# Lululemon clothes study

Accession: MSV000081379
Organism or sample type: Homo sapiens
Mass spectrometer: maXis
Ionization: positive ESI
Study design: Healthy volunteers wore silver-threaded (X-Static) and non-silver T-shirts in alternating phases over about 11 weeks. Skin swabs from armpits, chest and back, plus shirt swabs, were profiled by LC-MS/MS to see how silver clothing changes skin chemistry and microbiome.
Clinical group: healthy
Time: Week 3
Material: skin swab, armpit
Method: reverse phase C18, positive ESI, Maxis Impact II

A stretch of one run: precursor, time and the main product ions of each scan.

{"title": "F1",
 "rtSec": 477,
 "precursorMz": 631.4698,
 "mz": [103.063, 117.090, 175.128, 193.153, 218.150, 230.152, 243.051, 405.407, 493.330, 549.324, 550.311, 553.313, 612.535, 631.473],
 "I": [15, 21, 14, 17, 16, 22, 16, 20, 17, 19, 20, 15, 16, 100]}

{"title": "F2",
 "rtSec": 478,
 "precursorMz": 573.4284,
 "mz": [97.103, 118.095, 175.131, 177.118, 241.124, 261.102, 321.934, 327.298, 342.237, 448.262, 545.309, 571.405, 571.477, 573.435],
 "I": [6, 8, 6, 7, 6, 6, 6, 6, 6, 6, 6, 6, 6, 100]}

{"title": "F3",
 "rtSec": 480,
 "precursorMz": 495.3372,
 "mz": [101.098, 115.111, 117.091, 125.093, 173.153, 191.113, 191.162, 240.163, 255.154, 283.168, 294.188, 414.322, 421.278, 495.340],
 "I": [16, 19, 27, 18, 22, 18, 17, 15, 26, 23, 17, 15, 16, 100]}

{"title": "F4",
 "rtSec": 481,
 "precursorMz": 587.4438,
 "mz": [98.106, 117.090, 173.125, 174.065, 209.121, 319.217, 388.286, 407.290, 417.334, 549.367, 585.034, 585.278, 585.429, 587.450],
 "I": [4, 5, 4, 5, 4, 7, 6, 5, 5, 5, 5, 5, 4, 100]}

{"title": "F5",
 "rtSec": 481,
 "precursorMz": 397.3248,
 "mz": [107.068, 175.017, 183.042, 296.302, 360.009, 362.829, 368.213, 373.201, 395.282, 395.330, 397.330],
 "I": [9, 11, 5, 8, 5, 5, 6, 10, 6, 5, 100]}

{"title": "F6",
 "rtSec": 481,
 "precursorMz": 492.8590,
 "mz": [81.030, 115.111, 173.154, 174.157, 175.025, 185.126, 281.117, 313.186, 344.949, 427.361, 442.826, 453.327, 454.345, 481.883],
 "I": [64, 100, 68, 73, 66, 68, 57, 68, 86, 75, 89, 77, 64, 66]}

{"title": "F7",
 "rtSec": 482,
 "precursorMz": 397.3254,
 "mz": [125.081, 125.130, 185.004, 189.007, 235.262, 296.288, 351.191, 351.844, 354.288, 367.067, 373.209, 382.394, 395.167, 397.327],
 "I": [7, 9, 5, 5, 6, 7, 6, 5, 8, 12, 9, 7, 8, 100]}

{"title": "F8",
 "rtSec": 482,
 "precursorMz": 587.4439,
 "mz": [99.123, 138.056, 174.164, 175.130, 220.025, 233.184, 261.060, 261.192, 329.167, 407.177, 507.316, 510.425, 581.378, 587.449],
 "I": [12, 9, 12, 8, 7, 13, 7, 10, 8, 7, 7, 9, 7, 100]}

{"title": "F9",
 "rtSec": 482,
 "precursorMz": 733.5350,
 "mz": [175.141, 185.077, 243.162, 251.120, 291.142, 447.279, 465.349, 477.247, 513.422, 582.762, 640.921, 657.468, 731.546, 733.544],
 "I": [7, 7, 8, 8, 10, 9, 9, 7, 8, 11, 8, 11, 7, 100]}

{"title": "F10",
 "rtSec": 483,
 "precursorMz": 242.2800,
 "mz": [127.071, 129.952, 187.171, 224.174],
 "I": [86, 71, 100, 64]}

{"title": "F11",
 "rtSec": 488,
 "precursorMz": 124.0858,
 "mz": [106.776, 124.087],
 "I": [5, 100]}

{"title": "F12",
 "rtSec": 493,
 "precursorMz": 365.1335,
 "mz": [95.092, 99.002, 101.049, 166.195, 184.868, 195.117, 214.101, 225.102, 306.899, 349.261, 363.288, 365.136],
 "I": [16, 13, 17, 17, 16, 14, 15, 16, 13, 11, 8, 100]}

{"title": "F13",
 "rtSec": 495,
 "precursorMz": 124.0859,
 "mz": [123.099, 124.087],
 "I": [31, 100]}

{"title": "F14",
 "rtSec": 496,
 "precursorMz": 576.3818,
 "mz": [99.077, 115.111, 133.085, 177.110, 214.156, 223.081, 254.137, 329.300, 333.190, 337.105, 377.217, 443.304, 574.403, 576.382],
 "I": [9, 11, 16, 23, 9, 9, 10, 10, 14, 13, 10, 10, 14, 100]}

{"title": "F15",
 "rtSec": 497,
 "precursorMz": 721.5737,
 "mz": [103.073, 115.078, 145.089, 145.123, 147.135, 217.179, 235.155, 406.221, 447.326, 467.332, 591.884, 679.456, 684.388, 718.506],
 "I": [20, 28, 20, 100, 22, 23, 23, 20, 21, 22, 24, 24, 20, 23]}

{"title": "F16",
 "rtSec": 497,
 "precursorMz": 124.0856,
 "mz": [124.063, 124.086],
 "I": [18, 100]}

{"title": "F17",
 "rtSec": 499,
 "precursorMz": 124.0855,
 "mz": [123.083, 124.084, 124.119],
 "I": [19, 100, 20]}

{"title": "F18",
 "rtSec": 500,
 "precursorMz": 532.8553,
 "mz": [89.058, 115.111, 116.112, 117.093, 173.153, 174.157, 188.110, 239.146, 251.045, 283.158, 341.323, 353.303, 521.363, 521.841],
 "I": [84, 72, 62, 100, 60, 70, 72, 68, 62, 60, 62, 78, 60, 74]}

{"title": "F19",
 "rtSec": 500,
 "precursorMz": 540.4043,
 "mz": [81.030, 115.113, 117.092, 173.155, 174.164, 175.132, 177.142, 185.134, 233.173, 243.179, 291.218, 309.222, 429.282, 538.240],
 "I": [41, 100, 68, 99, 40, 54, 41, 40, 32, 24, 42, 45, 25, 25]}

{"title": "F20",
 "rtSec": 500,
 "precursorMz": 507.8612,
 "mz": [89.062, 99.119, 114.131, 117.090, 133.087, 232.136, 297.291, 373.208, 429.270, 465.367, 482.268, 496.844, 499.324, 499.363],
 "I": [100, 54, 50, 61, 57, 61, 64, 71, 57, 64, 54, 54, 61, 57]}

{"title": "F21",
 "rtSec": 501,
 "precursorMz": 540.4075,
 "mz": [81.031, 101.094, 115.110, 117.091, 135.106, 173.152, 175.134, 233.174, 234.177, 291.224, 307.249, 349.259, 371.246, 509.324],
 "I": [21, 20, 54, 70, 19, 100, 44, 26, 20, 28, 16, 24, 18, 18]}

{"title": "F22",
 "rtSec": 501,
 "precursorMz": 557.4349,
 "mz": [131.110, 155.967, 189.040, 233.177, 287.288, 521.477, 540.497, 553.884, 554.389, 554.814, 554.887, 555.471, 555.856, 557.439],
 "I": [8, 10, 9, 23, 8, 9, 9, 20, 42, 8, 25, 9, 9, 100]}

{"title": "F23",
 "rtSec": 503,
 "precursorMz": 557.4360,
 "mz": [157.118, 173.146, 175.133, 249.067, 265.247, 389.255, 407.161, 411.081, 543.757, 553.882, 554.385, 554.553, 554.891, 557.440],
 "I": [24, 28, 22, 19, 23, 21, 20, 22, 25, 39, 20, 28, 31, 100]}

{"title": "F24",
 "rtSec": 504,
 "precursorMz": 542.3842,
 "mz": [81.030, 97.046, 115.111, 117.058, 117.092, 173.154, 174.163, 175.133, 175.961, 176.144, 193.144, 231.195, 233.176, 262.197],
 "I": [27, 22, 67, 21, 32, 100, 29, 31, 24, 29, 22, 43, 40, 23]}

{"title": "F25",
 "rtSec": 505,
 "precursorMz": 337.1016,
 "mz": [95.084, 97.095, 109.099, 125.132, 139.076, 235.186, 303.302, 304.308, 316.830, 319.295, 321.298, 335.177, 335.206, 337.104],
 "I": [12, 8, 7, 8, 11, 7, 10, 7, 6, 9, 6, 8, 8, 100]}

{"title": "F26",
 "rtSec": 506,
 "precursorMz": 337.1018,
 "mz": [107.020, 113.135, 126.098, 187.029, 217.144, 229.153, 235.093, 276.862, 279.262, 304.325, 320.187, 321.307, 335.172, 337.104],
 "I": [9, 8, 9, 8, 5, 5, 8, 9, 7, 9, 7, 7, 8, 100]}

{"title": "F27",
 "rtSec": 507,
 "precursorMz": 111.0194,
 "mz": [99.513, 100.509, 108.508, 109.513],
 "I": [35, 100, 29, 19]}

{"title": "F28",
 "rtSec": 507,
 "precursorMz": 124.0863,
 "mz": [123.086, 124.036, 124.058, 124.086],
 "I": [24, 33, 20, 100]}

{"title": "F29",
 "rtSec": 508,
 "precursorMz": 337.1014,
 "mz": [85.100, 101.059, 146.857, 151.093, 157.118, 295.901, 303.319, 308.918, 312.865, 321.315, 335.184, 335.224, 337.103],
 "I": [6, 8, 4, 5, 5, 4, 6, 6, 5, 5, 6, 6, 100]}

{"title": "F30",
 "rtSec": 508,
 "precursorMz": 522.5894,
 "mz": [87.044, 101.013, 173.156, 252.159, 270.315, 296.336, 298.341, 299.343, 311.144, 337.101, 407.329, 442.356, 443.355, 522.596],
 "I": [15, 11, 15, 11, 13, 11, 14, 11, 14, 17, 12, 17, 11, 100]}

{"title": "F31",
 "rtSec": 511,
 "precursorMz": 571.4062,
 "mz": [101.097, 115.112, 117.090, 135.100, 173.155, 174.158, 175.132, 191.159, 214.152, 231.196, 233.178, 234.179, 289.238, 487.318],
 "I": [17, 100, 88, 19, 95, 23, 32, 19, 20, 21, 46, 28, 15, 18]}

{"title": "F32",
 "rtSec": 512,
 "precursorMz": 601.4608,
 "mz": [115.117, 173.154, 174.151, 177.089, 191.895, 231.160, 266.283, 412.325, 571.534, 583.917, 584.461, 589.914, 596.593, 601.466],
 "I": [9, 8, 6, 6, 6, 7, 9, 9, 7, 9, 6, 6, 6, 100]}

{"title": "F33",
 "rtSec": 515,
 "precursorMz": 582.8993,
 "mz": [81.031, 103.075, 115.074, 115.112, 117.091, 161.024, 161.062, 173.150, 175.161, 217.198, 233.183, 310.261, 559.415, 582.907],
 "I": [17, 11, 13, 21, 23, 12, 14, 24, 12, 11, 11, 13, 12, 100]}

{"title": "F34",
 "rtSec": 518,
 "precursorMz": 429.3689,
 "mz": [111.118, 153.125, 199.148, 230.162, 239.164, 253.202, 270.315, 367.812, 369.315, 394.372, 411.367, 412.366, 427.302, 429.367],
 "I": [19, 11, 10, 12, 11, 15, 16, 12, 15, 11, 15, 13, 15, 100]}

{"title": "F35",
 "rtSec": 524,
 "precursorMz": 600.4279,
 "mz": [81.031, 115.078, 115.112, 116.113, 117.091, 173.153, 175.132, 191.167, 231.195, 233.173, 251.185, 291.215, 349.259, 407.300],
 "I": [21, 17, 90, 15, 51, 100, 40, 14, 28, 53, 21, 18, 22, 15]}

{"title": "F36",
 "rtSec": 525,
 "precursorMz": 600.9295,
 "mz": [101.098, 115.113, 116.116, 117.091, 173.152, 175.132, 191.164, 231.193, 252.186, 289.239, 367.263, 371.223, 387.271, 503.327],
 "I": [20, 52, 27, 75, 100, 97, 24, 32, 27, 21, 20, 19, 18, 21]}

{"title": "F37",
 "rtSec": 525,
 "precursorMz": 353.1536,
 "mz": [204.061, 237.903, 261.267, 315.199, 334.256, 337.190, 337.311, 351.155, 351.220, 353.159],
 "I": [24, 14, 30, 15, 25, 15, 10, 28, 15, 100]}

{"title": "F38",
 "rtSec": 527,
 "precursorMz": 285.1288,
 "mz": [109.099, 113.059, 113.081, 186.886, 214.859, 217.874, 238.911, 241.275, 261.901, 262.856, 263.887, 279.903, 281.896, 285.130],
 "I": [19, 40, 26, 17, 16, 19, 23, 14, 14, 19, 15, 30, 39, 100]}

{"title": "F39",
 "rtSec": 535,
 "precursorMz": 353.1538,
 "mz": [99.079, 111.935, 158.958, 171.103, 267.092, 275.882, 283.100, 317.177, 334.262, 335.195, 351.107, 351.176, 351.217, 353.158],
 "I": [17, 4, 17, 19, 24, 4, 19, 14, 6, 19, 9, 11, 12, 100]}

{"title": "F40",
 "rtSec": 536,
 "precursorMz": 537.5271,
 "mz": [108.086, 109.101, 218.030, 224.207, 231.200, 281.290, 282.277, 282.305, 283.280, 284.275, 296.200, 299.304, 300.313, 337.102],
 "I": [11, 11, 11, 11, 10, 11, 100, 11, 26, 9, 10, 28, 9, 10]}

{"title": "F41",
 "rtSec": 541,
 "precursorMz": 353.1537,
 "mz": [147.113, 173.154, 199.148, 259.132, 315.194, 334.203, 337.247, 351.217, 351.283, 353.157],
 "I": [20, 17, 16, 13, 16, 18, 19, 29, 16, 100]}

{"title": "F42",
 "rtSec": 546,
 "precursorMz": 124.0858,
 "mz": [123.043, 123.857, 123.963, 124.086],
 "I": [14, 12, 12, 100]}

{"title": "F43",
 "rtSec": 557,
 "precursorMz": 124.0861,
 "mz": [93.044, 124.087],
 "I": [7, 100]}

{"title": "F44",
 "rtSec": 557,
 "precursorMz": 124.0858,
 "mz": [123.093, 123.961, 124.087, 124.120],
 "I": [22, 12, 100, 5]}

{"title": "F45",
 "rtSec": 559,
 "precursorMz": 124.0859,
 "mz": [123.967, 124.038, 124.086, 124.106, 124.115],
 "I": [5, 23, 100, 15, 8]}

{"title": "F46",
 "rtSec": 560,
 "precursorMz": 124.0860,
 "mz": [107.072, 124.087],
 "I": [7, 100]}

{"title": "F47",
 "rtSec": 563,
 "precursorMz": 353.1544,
 "mz": [103.079, 149.813, 174.159, 192.143, 221.095, 268.128, 283.167, 293.218, 351.209, 353.159],
 "I": [20, 4, 22, 14, 15, 14, 13, 16, 31, 100]}

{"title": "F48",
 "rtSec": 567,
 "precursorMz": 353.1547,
 "mz": [103.067, 115.110, 173.157, 203.060, 241.108, 308.842, 324.217, 344.694, 351.208, 353.154],
 "I": [22, 20, 32, 18, 17, 31, 15, 37, 40, 100]}

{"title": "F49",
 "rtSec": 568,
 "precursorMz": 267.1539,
 "mz": [266.146, 267.118, 267.154, 267.314],
 "I": [13, 9, 100, 8]}

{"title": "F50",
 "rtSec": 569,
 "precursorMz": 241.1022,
 "mz": [102.073, 116.970, 121.096, 137.129, 167.077, 175.901, 200.233, 239.090, 241.103],
 "I": [20, 10, 9, 12, 15, 3, 8, 13, 100]}

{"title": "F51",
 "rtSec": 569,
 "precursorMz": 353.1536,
 "mz": [213.097, 267.125, 271.219, 279.151, 333.190, 351.165, 351.214, 353.156],
 "I": [13, 13, 9, 12, 9, 11, 18, 100]}

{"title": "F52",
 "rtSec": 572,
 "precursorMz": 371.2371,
 "mz": [84.933, 93.070, 136.124, 147.118, 161.135, 201.158, 257.220, 268.269, 310.138, 329.145, 351.811, 369.290, 369.307, 371.242],
 "I": [4, 24, 24, 14, 15, 21, 19, 15, 15, 22, 17, 17, 18, 100]}

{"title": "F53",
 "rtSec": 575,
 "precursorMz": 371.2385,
 "mz": [204.180, 229.190, 259.239, 268.243, 290.307, 301.201, 327.179, 329.189, 330.183, 358.250, 367.167, 368.821, 369.293, 371.242],
 "I": [10, 11, 11, 13, 11, 9, 14, 13, 11, 17, 7, 8, 24, 100]}

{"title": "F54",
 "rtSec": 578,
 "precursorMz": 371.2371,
 "mz": [147.113, 165.164, 190.906, 201.164, 209.144, 310.124, 329.181, 369.284, 369.322, 369.357, 371.239],
 "I": [11, 20, 18, 14, 18, 22, 8, 6, 19, 16, 100]}

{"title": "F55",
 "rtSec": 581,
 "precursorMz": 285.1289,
 "mz": [113.057, 169.103, 228.889, 233.896, 246.885, 282.792, 285.131],
 "I": [19, 30, 13, 23, 24, 8, 100]}

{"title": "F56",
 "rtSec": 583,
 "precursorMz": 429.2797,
 "mz": [124.090, 190.903, 209.920, 211.136, 240.969, 261.788, 301.180, 371.269, 389.247, 392.425, 409.229, 424.521, 427.345, 429.281],
 "I": [17, 18, 10, 10, 13, 11, 11, 9, 10, 10, 11, 11, 11, 100]}

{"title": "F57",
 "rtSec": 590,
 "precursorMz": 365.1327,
 "mz": [101.059, 102.127, 157.121, 198.868, 215.160, 306.180, 309.134, 325.161, 328.357, 349.252, 351.056, 363.159, 363.189, 365.133],
 "I": [24, 5, 18, 25, 25, 13, 19, 19, 8, 29, 10, 25, 14, 100]}

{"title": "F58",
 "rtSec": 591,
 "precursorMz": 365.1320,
 "mz": [151.101, 157.123, 196.993, 224.099, 239.062, 243.106, 308.107, 327.171, 335.224, 347.313, 349.259, 351.211, 362.377, 365.135],
 "I": [11, 15, 11, 15, 9, 11, 15, 10, 8, 9, 11, 13, 12, 100]}

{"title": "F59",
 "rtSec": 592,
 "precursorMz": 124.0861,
 "mz": [107.058, 124.087],
 "I": [17, 100]}

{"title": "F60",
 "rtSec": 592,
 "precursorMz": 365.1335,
 "mz": [115.105, 157.083, 157.123, 173.020, 175.127, 243.103, 309.100, 309.131, 321.151, 349.256, 363.186, 365.135],
 "I": [4, 8, 13, 10, 12, 11, 13, 8, 9, 9, 11, 100]}
